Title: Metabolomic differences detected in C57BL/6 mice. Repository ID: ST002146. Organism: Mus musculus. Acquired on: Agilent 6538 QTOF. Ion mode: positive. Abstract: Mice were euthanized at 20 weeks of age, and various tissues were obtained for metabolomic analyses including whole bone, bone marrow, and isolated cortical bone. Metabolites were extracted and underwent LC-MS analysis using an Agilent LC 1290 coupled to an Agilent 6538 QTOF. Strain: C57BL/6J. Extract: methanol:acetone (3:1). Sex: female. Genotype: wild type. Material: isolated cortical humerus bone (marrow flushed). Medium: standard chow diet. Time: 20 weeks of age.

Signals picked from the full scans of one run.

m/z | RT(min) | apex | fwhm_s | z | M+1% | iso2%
876.639 | 3.91 | 1.4e3 | 10 | - | - | -
538.786 | 3.91 | 1.3e3 | 10 | - | - | -
652.699 | 3.91 | 1.3e3 | 10 | - | - | -
1068.573 | 3.91 | 1.2e3 | 12 | - | - | -
857.674 | 3.91 | 1.1e3 | 7 | - | - | -
647.361 | 3.93 | 4.0e3 | 11 | 2 | 70 | -
646.759 | 3.93 | 2.9e3 | 19 | - | - | -
384.837 | 3.93 | 2.7e3 | 26 | - | - | -
452.824 | 3.93 | 2.7e3 | 25 | - | - | -
494.814 | 3.93 | 2.6e3 | 22 | - | - | -
648.352 | 3.93 | 2.5e3 | 10 | - | - | -
444.793 | 3.93 | 2.4e3 | 14 | - | - | -
704.714 | 3.93 | 2.2e3 | 18 | - | - | -
688.741 | 3.93 | 2.0e3 | 23 | - | - | -
632.782 | 3.93 | 1.8e3 | 8 | - | - | -
958.599 | 3.93 | 1.7e3 | 16 | - | - | -
910.674 | 3.93 | 1.6e3 | 11 | - | - | -
656.783 | 3.93 | 1.6e3 | 14 | - | - | -
842.688 | 3.93 | 1.6e3 | 15 | - | - | -
580.767 | 3.93 | 1.4e3 | 15 | - | - | -
460.770 | 3.93 | 1.4e3 | 10 | - | - | -
1220.528 | 3.93 | 1.2e3 | 11 | - | - | -
1084.546 | 3.93 | 1.1e3 | 11 | - | - | -
164.139 | 3.95 | 5.1e3 | 102 | - | - | -
698.771 | 3.95 | 2.2e3 | 12 | - | - | -
622.752 | 3.95 | 2.1e3 | 22 | - | - | -
808.740 | 3.95 | 2.0e3 | 7 | - | - | -
782.734 | 3.95 | 1.9e3 | 14 | - | - | -
690.741 | 3.95 | 1.9e3 | 23 | - | - | -
858.666 | 3.95 | 1.8e3 | 14 | - | - | -
968.639 | 3.95 | 1.8e3 | 12 | - | - | -
866.698 | 3.95 | 1.7e3 | 7 | - | - | -
942.631 | 3.95 | 1.6e3 | 16 | - | - | -
732.720 | 3.95 | 1.6e3 | 19 | - | - | -
898.655 | 3.95 | 1.6e3 | 14 | - | - | -
868.694 | 3.95 | 1.5e3 | 10 | - | - | -
992.639 | 3.95 | 1.5e3 | 7 | - | - | -
580.776 | 3.95 | 1.5e3 | 14 | - | - | -
800.710 | 3.95 | 1.5e3 | 16 | - | - | -
798.713 | 3.95 | 1.4e3 | 11 | - | - | -
653.330 | 3.97 | 2.8e3 | 10 | - | - | -
146.115 | 3.97 | 2.3e3 | 20 | - | - | -
462.862 | 3.97 | 2.2e3 | 7 | - | - | -
604.780 | 3.97 | 2.0e3 | 7 | - | - | -
740.754 | 3.97 | 1.9e3 | 10 | - | - | -
756.731 | 3.97 | 1.9e3 | 11 | - | - | -
766.762 | 3.97 | 1.8e3 | 14 | - | - | -
784.730 | 3.97 | 1.7e3 | 5 | - | - | -
370.864 | 3.97 | 1.7e3 | 34 | - | - | -
892.700 | 3.97 | 1.6e3 | 7 | - | - | -
824.712 | 3.97 | 1.6e3 | 8 | - | - | -
840.690 | 3.97 | 1.6e3 | 8 | - | - | -
908.675 | 3.97 | 1.6e3 | 5 | - | - | -
1062.627 | 3.97 | 1.4e3 | 7 | - | - | -
454.824 | 3.97 | 1.3e3 | 7 | - | - | -
682.794 | 3.97 | 1.3e3 | 11 | - | - | -
312.009 | 4.00 | 4.0e3 | 10 | - | - | -
259.909 | 4.00 | 2.1e3 | 10 | - | - | -
333.931 | 4.00 | 1.8e3 | 5 | - | - | -
934.685 | 4.00 | 1.7e3 | 10 | - | - | -
1046.655 | 4.00 | 1.5e3 | 16 | - | - | -
768.756 | 4.00 | 1.4e3 | 15 | - | - | -
200.945 | 4.00 | 1.4e3 | 8 | - | - | -
936.683 | 4.00 | 1.3e3 | 25 | - | - | -
919.721 | 4.00 | 1.3e3 | 5 | - | - | -
978.668 | 4.00 | 1.2e3 | 14 | - | - | -
650.346 | 4.02 | 4.1e3 | 10 | - | - | -
605.883 | 4.02 | 4.1e3 | 10 | - | - | -
1209.718 | 4.02 | 2.4e3 | 14 | - | - | -
194.010 | 4.02 | 2.4e3 | 7 | - | - | -
488.867 | 4.02 | 2.1e3 | 12 | - | - | -
669.302 | 4.02 | 2.1e3 | 10 | - | - | -
438.850 | 4.02 | 1.8e3 | 15 | - | - | -
301.985 | 4.02 | 1.6e3 | 7 | - | - | -
986.703 | 4.02 | 1.3e3 | 7 | - | - | -
1018.667 | 4.02 | 1.1e3 | 10 | - | - | -
605.892 | 4.04 | 3.9e3 | 11 | - | - | -
642.362 | 4.04 | 3.0e3 | 16 | - | - | -
1213.695 | 4.04 | 1.7e3 | 16 | - | - | -
243.936 | 4.04 | 1.6e3 | 23 | - | - | -
894.704 | 4.04 | 1.5e3 | 14 | - | - | -
598.842 | 4.04 | 1.4e3 | 8 | - | - | -
284.326 | 4.04 | 1.3e3 | 15 | - | - | -
154.056 | 4.07 | 5.4e3 | 14 | - | - | -
295.930 | 4.07 | 5.1e3 | 12 | - | - | -
323.033 | 4.07 | 3.2e3 | 10 | - | - | -
313.898 | 4.07 | 2.5e3 | 12 | - | - | -
819.387 | 4.07 | 2.5e3 | 8 | - | - | -
694.430 | 4.07 | 1.3e3 | 10 | - | - | -
632.370 | 4.09 | 6.5e3 | 7 | 2 | 78 | -
400.939 | 4.09 | 5.6e3 | 11 | - | - | -
725.349 | 4.09 | 4.2e3 | 10 | - | - | -
390.912 | 4.09 | 3.5e3 | 7 | - | - | -
463.970 | 4.09 | 2.9e3 | 10 | - | - | -
374.934 | 4.09 | 2.8e3 | 10 | - | - | -
305.154 | 4.09 | 2.7e3 | 14 | - | - | -
594.874 | 4.09 | 2.0e3 | 7 | - | - | -
227.158 | 4.09 | 1.9e3 | 63 | - | - | -
458.898 | 4.09 | 1.9e3 | 7 | - | - | -
329.870 | 4.09 | 1.8e3 | 10 | - | - | -
1257.718 | 4.09 | 1.7e3 | 11 | - | - | -
517.859 | 4.09 | 1.7e3 | 11 | - | - | -
863.748 | 4.09 | 1.6e3 | 15 | - | - | -
914.750 | 4.09 | 1.5e3 | 18 | - | - | -
574.824 | 4.09 | 1.5e3 | 16 | - | - | -
873.768 | 4.09 | 1.4e3 | 8 | - | - | -
834.750 | 4.09 | 1.4e3 | 15 | - | - | -
941.756 | 4.09 | 1.2e3 | 14 | - | - | -
1094.705 | 4.09 | 1.1e3 | 10 | - | - | -
495.920 | 4.09 | 1.1e3 | 5 | - | - | -
311.898 | 4.11 | 5.7e3 | 14 | - | - | -
384.967 | 4.11 | 5.1e3 | 11 | - | - | -
348.923 | 4.11 | 5.0e3 | 11 | - | - | -
237.971 | 4.11 | 3.9e3 | 15 | - | - | -
741.322 | 4.11 | 3.8e3 | 12 | - | - | -
208.152 | 4.11 | 3.7e3 | 18 | - | - | -
515.866 | 4.11 | 3.4e3 | 14 | - | - | -
525.891 | 4.11 | 3.1e3 | 20 | - | - | -
651.837 | 4.11 | 2.8e3 | 16 | - | - | -
416.910 | 4.11 | 2.5e3 | 8 | - | - | -
509.920 | 4.11 | 1.7e3 | 15 | - | - | -
669.878 | 4.11 | 1.7e3 | 12 | - | - | -
804.789 | 4.11 | 1.7e3 | 15 | - | - | -
536.914 | 4.11 | 1.7e3 | 11 | - | - | -
898.777 | 4.11 | 1.6e3 | 15 | - | - | -
778.788 | 4.11 | 1.5e3 | 12 | - | - | -
957.735 | 4.11 | 1.5e3 | 14 | - | - | -
879.717 | 4.11 | 1.4e3 | 7 | - | - | -
877.738 | 4.11 | 1.2e3 | 12 | - | - | -
1150.662 | 4.11 | 1.2e3 | 14 | - | - | -
652.406 | 4.13 | 6.0e3 | 11 | - | - | -
327.877 | 4.13 | 3.5e3 | 14 | - | - | -
114.088 | 4.13 | 2.5e3 | 14 | - | - | -
447.879 | 4.13 | 2.5e3 | 10 | - | - | -
499.886 | 4.13 | 2.4e3 | 12 | - | - | -
431.905 | 4.13 | 2.1e3 | 14 | - | - | -
489.859 | 4.13 | 1.8e3 | 10 | - | - | -
889.745 | 4.13 | 1.8e3 | 10 | - | - | -
929.736 | 4.13 | 1.7e3 | 15 | 1 | 92 | -
441.930 | 4.13 | 1.6e3 | 15 | - | - | -
983.745 | 4.13 | 1.5e3 | 8 | - | - | -
948.705 | 4.13 | 1.4e3 | 16 | - | - | -
737.794 | 4.13 | 1.3e3 | 10 | - | - | -
1057.671 | 4.13 | 1.3e3 | 15 | - | - | -
947.711 | 4.13 | 1.3e3 | 20 | - | - | -
1051.713 | 4.13 | 1.2e3 | 11 | - | - | -
630.885 | 4.16 | 7.0e3 | 15 | 2 | 39 | -
253.945 | 4.16 | 4.4e3 | 22 | - | - | -
269.917 | 4.16 | 3.4e3 | 20 | - | - | -
389.916 | 4.16 | 3.0e3 | 22 | - | - | -
677.361 | 4.16 | 2.6e3 | 22 | - | - | -
323.928 | 4.16 | 2.3e3 | 18 | - | - | -
379.893 | 4.16 | 1.7e3 | 12 | - | - | -
888.754 | 4.16 | 1.6e3 | 18 | - | - | -
664.874 | 4.16 | 1.5e3 | 8 | - | - | -
989.693 | 4.16 | 1.5e3 | 14 | - | - | -
1177.668 | 4.16 | 1.3e3 | 12 | - | - | -
1160.706 | 4.16 | 1.1e3 | 11 | - | - | -
867.703 | 4.16 | 1.1e3 | 12 | - | - | -
457.900 | 4.18 | 3.2e3 | 20 | - | - | -
531.833 | 4.18 | 2.8e3 | 19 | - | - | -
803.783 | 4.18 | 2.8e3 | 16 | - | - | -
871.772 | 4.18 | 2.1e3 | 18 | - | - | -
861.748 | 4.18 | 2.0e3 | 18 | - | - | -
599.821 | 4.18 | 1.9e3 | 16 | - | - | -
573.824 | 4.18 | 1.9e3 | 10 | - | - | -
1007.751 | 4.18 | 1.8e3 | 12 | - | - | -
761.801 | 4.18 | 1.8e3 | 16 | - | - | -
845.772 | 4.18 | 1.8e3 | 11 | - | - | -
530.847 | 4.18 | 1.8e3 | 11 | - | - | -
703.846 | 4.18 | 1.6e3 | 7 | - | - | -
905.725 | 4.18 | 1.5e3 | 18 | - | - | -
982.749 | 4.18 | 1.4e3 | 14 | - | - | -
339.900 | 4.18 | 1.4e3 | 18 | - | - | -
713.326 | 4.20 | 3.1e3 | 10 | - | - | -
171.182 | 4.20 | 2.7e3 | 78 | - | - | -
473.874 | 4.20 | 2.4e3 | 11 | - | - | -
719.824 | 4.20 | 2.4e3 | 18 | - | - | -
609.854 | 4.20 | 2.1e3 | 15 | - | - | -
144.977 | 4.20 | 2.1e3 | 35 | - | - | -
567.874 | 4.20 | 2.0e3 | 18 | - | - | -
809.740 | 4.20 | 1.6e3 | 11 | - | - | -
795.758 | 4.20 | 1.4e3 | 12 | - | - | -
919.708 | 4.20 | 1.3e3 | 11 | - | - | -
978.662 | 4.20 | 1.3e3 | 8 | - | - | -
352.897 | 4.22 | 2.7e3 | 11 | - | - | -
680.851 | 4.22 | 2.3e3 | 7 | - | - | -
163.130 | 4.22 | 2.2e3 | 11 | - | - | -
430.908 | 4.22 | 2.1e3 | 12 | - | - | -
813.812 | 4.22 | 2.1e3 | 12 | - | - | -
244.921 | 4.22 | 2.1e3 | 33 | - | - | -
627.901 | 4.22 | 2.0e3 | 10 | 2 | 82 | -
913.749 | 4.22 | 1.8e3 | 14 | - | - | -
956.738 | 4.22 | 1.7e3 | 16 | - | - | -
777.779 | 4.22 | 1.6e3 | 19 | - | - | -
878.720 | 4.22 | 1.5e3 | 15 | - | - | -
998.721 | 4.22 | 1.5e3 | 19 | 1 | 84 | -
879.727 | 4.22 | 1.5e3 | 10 | - | - | -
1065.698 | 4.22 | 1.4e3 | 16 | 1 | 100 | -
1158.684 | 4.22 | 1.3e3 | 5 | - | - | -
1041.694 | 4.22 | 1.2e3 | 11 | - | - | -
910.674 | 4.22 | 1.2e3 | 11 | - | - | -
158.959 | 4.25 | 5.6e3 | 37 | - | - | -
635.891 | 4.25 | 5.0e3 | 12 | 2 | 50 | -
649.903 | 4.25 | 4.5e3 | 5 | 2 | 57 | -
436.856 | 4.25 | 4.2e3 | 14 | - | - | -
708.800 | 4.25 | 3.2e3 | 12 | 1 | 51 | -
504.843 | 4.25 | 2.9e3 | 18 | - | - | -
166.128 | 4.25 | 2.6e3 | 7 | - | - | -
582.856 | 4.25 | 2.4e3 | 12 | - | - | -
787.811 | 4.25 | 2.0e3 | 19 | - | - | -
384.844 | 4.25 | 1.9e3 | 10 | - | - | -
897.780 | 4.25 | 1.8e3 | 14 | - | - | -
531.841 | 4.25 | 1.8e3 | 10 | - | - | -
794.757 | 4.25 | 1.7e3 | 7 | - | - | -
283.049 | 4.25 | 1.7e3 | 15 | - | - | -
904.731 | 4.25 | 1.7e3 | 20 | - | - | -
894.703 | 4.25 | 1.6e3 | 7 | - | - | -
934.695 | 4.25 | 1.5e3 | 7 | - | - | -
590.801 | 4.25 | 1.5e3 | 8 | - | - | -
1038.708 | 4.25 | 1.4e3 | 12 | 1 | 101 | 103
538.786 | 4.25 | 1.4e3 | 8 | - | - | -
1139.644 | 4.25 | 1.3e3 | 11 | 1 | 90 | -
826.711 | 4.25 | 1.2e3 | 10 | - | - | -
1064.705 | 4.25 | 1.1e3 | 7 | - | - | -
174.934 | 4.27 | 4.7e3 | 18 | - | - | -
139.910 | 4.27 | 4.7e3 | 50 | - | - | -
446.879 | 4.27 | 4.7e3 | 18 | - | - | -
368.871 | 4.27 | 3.6e3 | 16 | - | - | -
530.839 | 4.27 | 3.1e3 | 10 | - | - | -
598.833 | 4.27 | 3.1e3 | 10 | - | - | -
740.754 | 4.27 | 2.8e3 | 11 | - | - | -
735.802 | 4.27 | 2.7e3 | 19 | - | - | -
808.740 | 4.27 | 2.7e3 | 10 | - | - | -
850.722 | 4.27 | 2.5e3 | 10 | 1 | 77 | 64
776.790 | 4.27 | 2.5e3 | 14 | - | - | -
672.356 | 4.27 | 2.5e3 | 16 | - | - | -
887.751 | 4.27 | 2.4e3 | 20 | - | - | -
468.800 | 4.27 | 2.3e3 | 12 | - | - | -
918.706 | 4.27 | 2.2e3 | 11 | - | - | -
514.872 | 4.27 | 2.2e3 | 7 | - | - | -
259.909 | 4.27 | 2.2e3 | 10 | - | - | -
453.164 | 4.27 | 2.1e3 | 27 | - | - | -
454.824 | 4.27 | 2.1e3 | 11 | - | - | -
902.734 | 4.27 | 2.0e3 | 23 | - | - | -
1012.698 | 4.27 | 2.0e3 | 8 | 1 | 76 | 75
200.950 | 4.27 | 2.0e3 | 18 | - | - | -
860.754 | 4.27 | 1.9e3 | 23 | - | - | -
1080.685 | 4.27 | 1.9e3 | 8 | - | - | -
824.712 | 4.27 | 1.9e3 | 8 | - | - | -
986.698 | 4.27 | 1.9e3 | 12 | 1 | 95 | 85
1003.682 | 4.27 | 1.8e3 | 11 | - | - | -
310.904 | 4.27 | 1.8e3 | 8 | - | - | -
844.777 | 4.27 | 1.8e3 | 15 | - | - | -
970.717 | 4.27 | 1.7e3 | 11 | - | - | -
275.886 | 4.27 | 1.7e3 | 11 | - | - | -
960.687 | 4.27 | 1.7e3 | 12 | 1 | 89 | 101
1082.680 | 4.27 | 1.6e3 | 15 | - | - | -
870.777 | 4.27 | 1.6e3 | 11 | - | - | -
464.855 | 4.27 | 1.6e3 | 7 | - | - | -
438.850 | 4.27 | 1.6e3 | 12 | - | - | -
767.764 | 4.27 | 1.5e3 | 11 | - | - | -
1148.679 | 4.27 | 1.5e3 | 10 | - | - | -
1002.672 | 4.27 | 1.5e3 | 7 | - | - | -
1091.706 | 4.27 | 1.4e3 | 12 | - | - | -
868.697 | 4.27 | 1.4e3 | 11 | - | - | -
1123.662 | 4.27 | 1.4e3 | 14 | - | - | -
912.756 | 4.27 | 1.2e3 | 7 | - | - | -
378.897 | 4.29 | 5.1e3 | 14 | - | - | -
410.840 | 4.29 | 3.5e3 | 7 | - | - | -
588.799 | 4.29 | 3.4e3 | 15 | - | - | -
614.810 | 4.29 | 3.2e3 | 11 | 1 | 48 | -
520.815 | 4.29 | 2.9e3 | 16 | - | - | -
666.813 | 4.29 | 2.8e3 | 11 | 1 | 69 | -
792.758 | 4.29 | 2.8e3 | 12 | - | - | -
750.783 | 4.29 | 2.8e3 | 11 | - | - | -
834.739 | 4.29 | 2.7e3 | 7 | 1 | 61 | 55
266.835 | 4.29 | 2.6e3 | 14 | - | - | -
876.725 | 4.29 | 2.5e3 | 12 | 1 | 78 | -
698.771 | 4.29 | 2.2e3 | 8 | - | - | -
945.720 | 4.29 | 2.1e3 | 12 | - | - | -
971.717 | 4.29 | 2.0e3 | 19 | 1 | 76 | 63
892.700 | 4.29 | 2.0e3 | 10 | - | - | -
886.751 | 4.29 | 1.9e3 | 8 | - | - | -
782.734 | 4.29 | 1.8e3 | 10 | - | - | -
944.706 | 4.29 | 1.7e3 | 8 | - | - | -
928.740 | 4.29 | 1.7e3 | 10 | - | - | -
1028.668 | 4.29 | 1.7e3 | 11 | - | - | -
920.708 | 4.29 | 1.7e3 | 26 | - | - | -
479.843 | 4.29 | 1.6e3 | 10 | - | - | -
976.661 | 4.29 | 1.4e3 | 8 | - | - | -
965.762 | 4.29 | 1.4e3 | 10 | - | - | -
688.741 | 4.29 | 1.4e3 | 12 | - | - | -
1176.686 | 4.29 | 1.2e3 | 7 | - | - | -
107.070 | 4.32 | 6.6e3 | 89 | - | - | -
394.869 | 4.32 | 6.5e3 | 12 | - | - | -
662.867 | 4.32 | 6.4e3 | 14 | - | - | -
190.908 | 4.32 | 6.3e3 | 12 | - | - | -
462.855 | 4.32 | 5.7e3 | 12 | - | - | -
124.920 | 4.32 | 5.6e3 | 14 | - | - | -
656.792 | 4.32 | 4.3e3 | 12 | - | - | -
260.892 | 4.32 | 3.1e3 | 16 | - | - | -
724.778 | 4.32 | 3.1e3 | 12 | 1 | 55 | 66
353.877 | 4.32 | 2.9e3 | 11 | - | - | -
818.770 | 4.32 | 2.9e3 | 11 | 1 | 73 | -
734.802 | 4.32 | 2.8e3 | 14 | - | - | -
572.833 | 4.32 | 2.7e3 | 15 | - | - | -
405.892 | 4.32 | 2.7e3 | 20 | - | - | -
672.762 | 4.32 | 2.7e3 | 11 | - | - | -
583.847 | 4.32 | 2.6e3 | 19 | - | - | -
326.883 | 4.32 | 2.5e3 | 16 | - | - | -
756.722 | 4.32 | 2.4e3 | 8 | - | - | -
276.869 | 4.32 | 2.3e3 | 8 | - | - | -
556.856 | 4.32 | 2.0e3 | 12 | - | - | -
489.852 | 4.32 | 1.9e3 | 16 | - | - | -
488.867 | 4.32 | 1.8e3 | 12 | - | - | -
1190.646 | 4.32 | 1.6e3 | 5 | - | - | -
642.812 | 4.32 | 1.6e3 | 12 | - | - | -
1113.643 | 4.32 | 1.6e3 | 7 | - | - | -
1107.688 | 4.32 | 1.4e3 | 14 | - | - | -
478.830 | 4.34 | 3.7e3 | 14 | - | - | -
541.866 | 4.34 | 3.2e3 | 14 | - | - | -
546.815 | 4.34 | 3.1e3 | 14 | 1 | 44 | -
371.172 | 4.34 | 2.2e3 | 11 | - | - | -
494.806 | 4.34 | 2.1e3 | 14 | - | - | -
863.416 | 4.34 | 2.1e3 | 8 | - | - | -
693.816 | 4.34 | 2.1e3 | 18 | - | - | -
699.378 | 4.34 | 2.0e3 | 16 | 2 | 96 | -
955.736 | 4.34 | 1.8e3 | 12 | - | - | -
1022.728 | 4.34 | 1.3e3 | 11 | - | - | -
724.459 | 4.36 | 5.9e3 | 8 | 1 | 42 | -
362.685 | 4.36 | 5.2e3 | 11 | 2 | 36 | -
785.344 | 4.36 | 3.4e3 | 10 | - | - | -
206.880 | 4.36 | 2.7e3 | 8 | - | - | -
654.877 | 4.36 | 1.9e3 | 11 | - | - | -
378.160 | 4.36 | 1.9e3 | 7 | - | - | -
663.861 | 4.36 | 1.6e3 | 11 | - | - | -
312.033 | 4.38 | 4.8e3 | 8 | - | - | -
323.033 | 4.38 | 4.8e3 | 8 | - | - | -
169.168 | 4.38 | 4.0e3 | 45 | - | - | -
292.208 | 4.38 | 3.9e3 | 7 | - | - | -
200.064 | 4.38 | 2.7e3 | 15 | - | - | -
314.187 | 4.38 | 2.1e3 | 12 | - | - | -
202.175 | 4.38 | 2.0e3 | 19 | - | - | -
345.061 | 4.41 | 7.0e3 | 5 | - | - | -
310.218 | 4.41 | 6.7e3 | 7 | - | - | -
146.056 | 4.41 | 5.4e3 | 7 | - | - | -
343.983 | 4.41 | 5.2e3 | 11 | - | - | -
696.429 | 4.41 | 5.1e3 | 12 | 1 | 56 | -
265.031 | 4.41 | 5.1e3 | 7 | - | - | -
354.977 | 4.41 | 5.0e3 | 8 | - | - | -
329.087 | 4.41 | 5.0e3 | 5 | - | - | -
240.241 | 4.41 | 4.0e3 | 29 | - | - | -
141.134 | 4.41 | 4.0e3 | 15 | - | - | -
663.368 | 4.41 | 3.9e3 | 12 | - | - | -
659.889 | 4.41 | 3.5e3 | 14 | - | - | -
671.914 | 4.41 | 3.0e3 | 10 | - | - | -
115.048 | 4.41 | 2.1e3 | 7 | - | - | -
128.140 | 4.43 | 5.6e3 | 49 | - | - | -
249.058 | 4.43 | 3.7e3 | 8 | - | - | -
193.120 | 4.43 | 3.0e3 | 16 | - | - | -
281.005 | 4.43 | 3.0e3 | 8 | - | - | -
757.353 | 4.43 | 2.9e3 | 10 | - | - | -
654.379 | 4.43 | 2.7e3 | 12 | - | - | -
746.938 | 4.43 | 1.1e3 | 7 | - | - | -
657.898 | 4.45 | 5.4e3 | 12 | 2 | 71 | -
178.020 | 4.45 | 5.0e3 | 8 | - | - | -
257.990 | 4.45 | 4.7e3 | 8 | - | - | -
694.375 | 4.45 | 2.4e3 | 10 | - | - | -
653.392 | 4.45 | 2.0e3 | 11 | - | - | -
277.100 | 4.45 | 1.4e3 | 11 | - | - | -
147.041 | 4.47 | 5.5e3 | 7 | - | - | -
131.046 | 4.47 | 5.5e3 | 10 | - | - | -
658.398 | 4.47 | 4.5e3 | 12 | 1 | 23 | -
649.912 | 4.47 | 4.3e3 | 10 | 2 | 54 | -
672.419 | 4.47 | 2.5e3 | 11 | - | - | -
311.898 | 4.47 | 2.0e3 | 10 | - | - | -
202.932 | 4.47 | 1.5e3 | 31 | - | - | -
350.920 | 4.47 | 1.5e3 | 15 | - | - | -
463.970 | 4.47 | 1.4e3 | 7 | - | - | -
175.118 | 4.47 | 1.2e3 | 8 | - | - | -
695.915 | 4.47 | 1.2e3 | 15 | - | - | -
692.369 | 4.50 | 7.0e3 | 14 | 2 | 60 | -
316.980 | 4.50 | 4.6e3 | 11 | - | - | -
126.124 | 4.50 | 2.7e3 | 54 | - | - | -
289.155 | 4.50 | 1.8e3 | 22 | - | - | -
334.949 | 4.50 | 1.6e3 | 15 | - | - | -
316.974 | 4.52 | 5.0e3 | 18 | - | - | -
301.870 | 4.52 | 2.8e3 | 22 | - | - | -
374.934 | 4.52 | 2.5e3 | 8 | - | - | -
673.917 | 4.52 | 2.4e3 | 11 | - | - | -
681.904 | 4.52 | 2.2e3 | 11 | - | - | -
814.527 | 4.52 | 1.4e3 | 12 | - | - | -
319.841 | 4.52 | 1.3e3 | 19 | - | - | -
450.865 | 4.52 | 1.2e3 | 10 | - | - | -
328.891 | 4.52 | 1.2e3 | 19 | - | - | -
453.164 | 4.54 | 4.6e3 | 22 | 1 | 34 | -
390.906 | 4.54 | 2.5e3 | 8 | - | - | -
448.866 | 4.54 | 1.6e3 | 10 | - | - | -
186.960 | 4.54 | 1.5e3 | 26 | - | - | -
